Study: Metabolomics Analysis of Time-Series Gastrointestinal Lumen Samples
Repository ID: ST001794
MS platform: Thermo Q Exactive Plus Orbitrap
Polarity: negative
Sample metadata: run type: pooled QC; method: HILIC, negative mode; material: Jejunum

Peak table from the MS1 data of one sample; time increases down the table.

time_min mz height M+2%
5.53 125.073 1.3e5 -
5.53 125.071 1.2e5 -
5.54 124.822 7.0e5 -
5.54 502.288 4.5e5 -
5.54 124.825 3.2e5 -
5.54 483.272 2.6e5 -
5.54 480.277 1.4e5 -
5.54 331.012 1.1e5 -
5.55 134.893 9.9e4 -
5.56 464.300 4.1e5 -
5.56 496.273 6.2e5 -
5.56 588.329 2.4e5 -
5.56 169.832 2.1e5 -
5.56 171.830 1.1e5 -
5.56 339.092 8.1e4 -
5.57 65.013 2.2e5 -
5.57 167.835 2.0e5 -
5.57 197.807 1.1e5 -
5.57 164.056 2.5e5 -
5.57 119.033 1.5e5 -
5.58 226.995 5.3e5 30
5.58 116.927 1.6e5 -
5.58 140.984 8.1e4 -
5.59 99.007 9.9e4 -
5.59 248.095 1.6e5 -
5.59 129.018 9.9e4 -
5.60 112.984 2.6e5 -
5.60 554.314 2.9e5 -
5.60 87.007 1.1e5 -
5.61 60.037 5.3e5 -
5.61 133.049 8.3e4 -
5.62 115.019 2.4e5 -
5.62 135.082 1.7e5 -
5.62 60.037 5.0e5 -
5.62 478.292 3.2e5 -
5.62 480.308 2.2e5 -
5.62 463.234 2.1e5 -
5.62 60.038 1.5e5 -
5.62 530.300 1.5e5 34
5.62 60.148 1.4e5 -
5.63 356.254 2.5e5 -
5.63 484.272 1.6e5 -
5.63 392.231 1.2e5 36
5.63 562.313 9.6e4 -
5.63 286.621 1.9e5 -
5.63 248.079 8.4e4 -
5.64 292.621 2.6e5 -
5.65 507.222 4.5e5 7
5.65 61.815 4.4e5 -
5.65 559.330 1.8e5 -
5.65 61.926 1.4e5 -
5.65 139.082 1.4e5 -
5.65 61.816 1.3e5 -
5.65 526.313 1.9e5 -
5.65 169.832 1.6e5 -
5.66 514.283 4.6e5 5
5.66 100.932 4.0e5 -
5.66 167.835 1.3e5 -
5.66 197.807 1.3e5 -
5.66 171.830 9.5e4 -
5.67 280.611 4.1e5 -
5.67 560.234 1.6e5 -
5.67 647.378 1.1e5 -
5.67 116.927 2.2e5 -
5.68 61.987 2.2e5 -
5.68 171.945 1.1e5 -
5.68 132.866 7.3e5 -
5.68 103.002 1.1e5 -
5.69 243.043 5.7e5 5
5.69 99.007 1.6e5 -
5.69 111.007 9.8e4 -
5.69 140.984 9.0e4 -
5.69 228.992 3.0e5 -
5.69 529.300 1.5e5 -
5.70 512.298 3.5e5 4
5.70 61.987 2.5e5 -
5.70 133.049 1.3e5 -
5.70 281.050 1.2e5 -
5.70 474.261 1.1e5 -
5.70 142.997 1.9e5 -
5.70 252.572 8.6e4 -
5.71 278.158 2.0e5 -
5.71 65.013 1.7e5 -
5.71 140.984 9.5e4 -
5.72 201.025 1.4e5 -
5.72 115.013 1.1e5 -
5.73 129.018 1.9e5 -
5.73 116.927 2.9e5 -
5.73 90.026 1.1e5 -
5.74 154.035 4.8e5 -
5.74 115.919 1.9e5 -
5.74 158.019 1.1e5 -
5.75 100.932 3.8e5 -
5.75 194.045 2.7e5 -
5.75 241.118 2.6e5 -
5.75 287.089 2.1e5 36
5.75 173.008 2.0e5 -
5.76 297.118 3.8e5 -
5.76 478.316 3.5e5 6
5.76 286.621 3.0e5 -
5.76 111.030 2.1e5 -
5.77 61.987 2.8e5 -
5.77 512.267 2.2e5 -
5.77 464.276 8.6e4 -
5.78 129.018 3.2e5 -
5.78 119.033 1.0e5 -
5.78 313.131 1.2e5 28
5.78 140.984 8.7e4 -
5.79 160.840 3.0e5 -
5.79 65.013 1.7e5 -
5.79 464.300 2.0e5 -
5.79 165.018 9.1e4 -
5.80 281.619 5.1e5 -
5.80 162.838 3.5e5 -
5.80 482.292 1.6e5 -
5.80 164.835 1.1e5 -
5.80 307.626 8.1e4 -
5.80 70.155 8.1e4 -
5.81 620.303 3.4e5 13
5.81 584.232 2.9e5 12
5.81 480.308 2.6e5 -
5.82 114.029 5.1e5 -
5.82 100.932 3.8e5 -
5.82 97.003 3.3e5 -
5.82 293.087 2.3e5 -
5.82 250.071 1.4e5 -
5.82 339.092 1.1e5 -
5.82 158.033 8.4e4 -
5.82 116.927 4.3e5 -
5.82 329.063 2.8e5 29
5.82 478.292 2.0e5 -
5.82 193.012 1.7e5 -
5.82 225.023 1.5e5 -
5.82 243.050 1.4e5 -
5.82 84.007 1.1e5 -
5.82 214.995 8.2e4 -
5.82 527.212 8.1e4 -
5.83 473.275 4.7e5 4
5.83 61.987 2.8e5 -
5.83 133.049 1.5e5 -
5.84 211.071 1.3e5 -
5.85 84.007 1.1e5 -
5.85 328.161 5.9e5 -
5.85 154.035 4.0e5 -
5.85 99.007 1.5e5 -
5.86 112.984 3.8e5 -
5.86 476.277 1.8e5 -
5.86 140.984 9.4e4 -
5.87 514.283 2.3e5 -
5.87 348.177 1.2e5 -
5.87 452.277 3.2e5 4
5.88 278.605 8.6e4 -
5.89 361.068 1.0e5 28
5.89 371.097 1.0e5 -
5.90 572.325 2.0e5 -
5.90 355.166 1.4e5 -
5.90 213.086 9.1e4 -
5.90 316.996 4.2e5 4
5.90 542.314 1.6e5 -
5.90 311.139 9.9e4 -
5.90 275.103 3.6e5 -
5.90 266.605 1.8e5 -
5.90 517.219 1.7e5 34
5.90 261.061 9.5e4 -
5.91 133.049 1.7e5 -
5.91 194.045 1.0e5 -
5.92 378.215 3.0e5 28
5.92 65.013 1.7e5 -
5.92 129.018 1.2e5 -
5.92 296.099 1.1e5 -
5.92 342.239 7.0e5 3
5.92 190.927 9.1e4 -
5.93 308.634 8.4e4 -
5.94 61.987 3.2e5 -
5.94 136.861 2.1e5 -
5.94 133.049 1.9e5 -
5.94 84.007 1.6e5 -
5.94 160.060 1.1e5 -
5.94 132.866 7.3e5 -
5.94 100.932 3.4e5 -
5.94 253.092 2.7e5 -
5.94 163.060 1.5e5 -
5.95 142.024 1.2e5 -
5.95 146.937 8.4e4 -
5.96 112.984 4.6e5 -
5.96 97.003 1.1e5 -
5.97 489.269 1.6e5 -
5.97 221.065 1.9e5 -
5.98 257.042 1.8e5 -
5.98 101.023 1.7e5 -
5.98 65.013 1.6e5 -
5.98 336.158 2.6e5 -
5.98 553.227 8.4e4 -
5.99 470.297 1.2e5 -
6.00 140.009 5.3e5 -
6.00 116.927 3.6e5 -
6.00 97.003 2.3e5 -
6.00 114.029 1.2e5 -
6.00 551.321 8.9e4 -
6.00 100.932 3.5e5 -
6.00 61.987 2.5e5 -
6.00 129.018 8.9e4 -
6.01 97.003 2.3e5 -
6.01 133.049 1.7e5 -
6.01 439.291 9.2e4 -
6.02 723.380 6.2e5 10
6.02 65.013 2.1e5 -
6.02 325.935 1.0e5 -
6.02 498.328 9.6e4 -
6.03 355.166 3.3e5 -
6.03 713.350 9.8e4 32
6.04 263.103 6.0e5 -
6.04 114.029 1.2e5 -
6.04 140.984 1.0e5 -
6.04 314.114 9.0e4 -
6.04 275.113 8.4e4 -
6.04 378.215 8.3e4 -
6.04 526.246 7.3e5 4
6.04 129.018 9.4e4 -
6.05 140.984 1.0e5 -
6.05 262.619 8.5e4 -
6.06 116.927 3.9e5 -
6.06 65.013 1.8e5 -
6.07 250.018 1.5e5 -
6.07 491.227 1.2e5 -
6.07 489.269 1.0e5 -
6.07 285.995 9.5e4 -
6.07 61.987 2.7e5 -
6.07 115.919 1.7e5 -
6.07 129.018 9.9e4 -
6.07 94.979 4.0e5 -
6.07 87.007 1.3e5 -
6.07 111.030 8.2e4 -
6.08 328.161 2.9e5 -
6.08 404.110 8.0e4 36
6.09 473.144 2.4e5 -
6.09 338.148 1.3e5 34
6.09 368.134 1.3e5 -
6.09 723.380 1.6e5 -
6.09 363.080 1.5e5 -
6.10 94.979 4.2e5 -
6.11 413.276 9.5e4 -
6.11 180.051 4.1e5 -
6.11 465.248 1.4e5 -
6.12 133.049 1.8e5 -
6.12 65.013 1.6e5 -
6.12 87.007 1.2e5 -
6.13 115.919 1.6e5 -
6.13 132.866 6.7e5 -
6.13 61.987 2.9e5 -
6.13 140.984 1.1e5 -
6.13 208.933 8.3e4 -
6.14 190.071 2.8e5 -
6.14 226.048 1.7e5 -
6.14 101.023 1.2e5 -
6.14 129.018 1.1e5 -
6.14 269.087 1.1e5 -
6.14 191.055 9.5e4 -
6.14 142.997 8.7e4 -
6.14 329.063 8.0e4 -
6.14 179.055 2.1e5 -
6.15 229.071 8.8e4 -
6.16 443.155 8.5e4 -
6.16 567.170 1.2e5 -
6.17 159.028 1.2e5 -
6.17 187.037 1.1e5 -
6.18 142.024 4.5e5 -
6.18 151.060 1.6e5 -
6.18 443.191 9.9e4 -
6.18 113.023 8.0e4 -
6.18 187.940 3.2e5 -
6.19 61.987 2.8e5 -
6.19 528.262 3.8e5 5
6.19 495.295 1.0e5 -
6.19 480.295 9.5e4 -
6.19 71.012 8.1e4 -
6.19 337.092 2.6e5 -
6.19 129.018 9.0e4 -
6.20 100.932 3.3e5 -
6.20 279.147 2.2e5 34
6.20 493.243 1.8e5 -
6.20 311.158 1.1e5 -
6.20 423.234 8.1e4 -
6.21 112.984 4.3e5 -
6.21 185.021 1.4e5 -
6.21 87.007 1.2e5 -
6.21 232.930 1.1e5 -
6.21 447.149 9.2e4 -
6.21 241.071 8.6e4 -
6.22 263.139 6.0e5 -
6.22 328.161 3.0e5 -
6.22 263.079 1.2e5 -
6.24 191.018 1.7e5 -
6.24 461.552 1.3e5 -
6.24 532.288 1.3e5 -
6.24 527.295 1.2e5 -
6.24 467.072 1.0e5 -
6.24 468.311 2.3e5 -
6.25 564.226 1.5e5 -
6.25 116.328 3.7e5 -
6.25 500.277 2.0e5 -
6.25 116.576 1.3e5 -
6.28 526.246 1.6e5 -
6.28 287.611 1.4e5 -
6.28 122.084 1.6e5 -
6.29 514.079 3.6e5 -
6.29 128.573 7.2e5 -
6.29 514.498 5.9e5 -
6.29 128.821 4.6e5 -
6.29 514.057 3.3e5 -
6.29 128.824 2.1e5 -
6.29 496.272 1.1e5 -
6.29 262.619 9.9e4 -
6.29 129.072 8.8e4 -
6.30 100.932 3.6e5 -
6.30 446.289 9.8e4 -
6.31 582.271 1.1e5 -
6.31 449.107 2.7e5 -
6.31 112.984 2.5e5 -
6.31 169.832 2.1e5 -
6.31 65.013 1.9e5 -
6.31 167.835 1.8e5 -
6.31 589.165 1.3e5 -
6.32 160.840 6.3e5 -
6.32 162.837 5.7e5 -
6.32 257.818 2.4e5 -
6.32 255.821 2.3e5 -
6.32 197.807 2.2e5 -
6.32 164.835 1.8e5 -
6.32 195.809 1.7e5 -
6.32 199.804 1.1e5 -
6.32 171.830 9.3e4 -
6.32 259.815 9.0e4 -
6.32 75.007 9.1e4 -
6.33 132.866 6.1e5 -
6.33 328.223 9.4e4 -
6.34 287.611 1.9e5 -
6.34 273.037 1.8e5 37
6.34 500.277 1.3e5 31
6.34 532.288 1.3e5 -
6.34 237.060 1.1e5 -
6.35 277.155 7.3e5 -
6.35 512.267 3.0e5 -
6.35 115.919 1.1e5 -
6.35 448.305 2.1e5 -
6.35 61.987 1.5e5 -
6.36 316.166 1.5e5 -
6.36 667.344 1.3e5 -
6.36 140.984 8.3e4 -
6.36 431.229 8.1e4 -
6.37 184.079 1.9e5 -
6.38 462.285 3.2e5 -
6.38 550.244 1.1e5 -
6.39 199.060 8.4e4 -
6.40 100.932 3.1e5 -
6.40 287.611 6.2e5 -
6.40 267.073 3.6e5 -
6.40 170.995 9.1e4 -
6.41 216.086 5.0e5 -
6.42 116.927 3.5e5 -
6.42 133.049 1.3e5 -
6.42 140.984 1.1e5 -
6.42 195.050 8.4e4 -
6.42 757.271 1.0e5 12
6.43 500.267 2.3e5 -
6.43 149.044 9.5e4 -
6.43 519.076 8.1e4 -
6.43 132.866 6.7e5 -
6.44 116.927 4.1e5 -
6.45 61.987 2.6e5 -
6.45 261.127 4.3e5 5
6.45 157.035 1.6e5 -
6.47 578.245 7.0e5 8
6.47 160.840 6.0e5 89
6.47 600.227 1.4e5 -
6.47 289.616 1.2e5 -
6.47 498.288 1.2e5 -
6.47 65.013 1.6e5 -
6.47 462.285 1.4e5 -
6.47 165.018 8.7e4 -
6.48 563.233 1.4e5 -
6.48 132.866 6.8e5 -
6.48 116.927 4.4e5 -
6.48 553.204 1.4e5 35
6.49 160.840 5.2e5 -
6.49 228.992 1.8e5 -
6.49 129.018 1.6e5 -
6.49 530.278 1.4e5 -
6.49 173.008 1.1e5 -
6.49 203.066 1.0e5 -
6.49 100.932 3.3e5 -
6.49 185.021 2.8e5 -
6.49 329.063 1.0e5 -
6.50 311.070 1.5e5 -
6.50 65.013 1.4e5 -
6.50 331.067 1.3e5 -
6.51 215.032 1.9e5 -
6.51 87.007 1.2e5 -
6.51 187.018 9.9e4 -
6.51 467.263 8.3e4 -
